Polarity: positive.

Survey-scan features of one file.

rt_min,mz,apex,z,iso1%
12.02,454.374,4.9e1,-,-
12.02,322.292,2.3e1,-,-
12.02,437.359,1.3e1,-,-
12.02,423.333,5.1e1,-,-
12.02,468.389,4.9e1,-,-
12.02,141.983,2.4e1,-,-
12.02,223.989,1.7e1,-,-
12.02,100.010,1.4e1,-,-
12.03,415.304,2.9e1,-,-
12.03,143.959,2.8e1,-,-
12.03,112.518,2.3e1,-,-
12.03,434.242,1.3e1,-,-
12.03,165.985,1.2e1,-,-
12.03,130.011,1.2e1,-,-
12.04,394.343,1.5e1,-,-
12.05,130.966,1.8e1,-,-
12.05,156.989,1.6e1,-,-
12.06,572.434,4.1e1,-,-
12.07,143.963,3.6e1,-,-
12.07,467.363,2.9e1,-,-
12.07,533.370,2.1e1,-,-
12.07,367.330,1.9e1,1,32
12.07,511.392,1.8e1,-,-
12.07,438.372,1.8e1,-,-
12.07,437.349,1.5e1,-,-
12.08,158.001,2.1e1,-,-
12.09,485.381,2.9e1,-,-
12.09,158.006,1.4e1,-,-
12.09,461.296,1.1e1,-,-
12.10,223.983,1.3e1,-,-
12.11,352.312,2.7e1,-,-
12.11,433.236,2.4e1,-,-
12.12,468.382,5.8e1,1,26
12.12,291.254,5.2e1,1,22
12.12,113.964,4.5e1,-,-
12.12,446.325,2.2e1,-,-
12.13,112.517,2.1e1,-,-
12.13,411.347,3.0e1,-,-
12.13,110.016,2.8e1,-,-
12.14,327.255,2.1e1,-,-
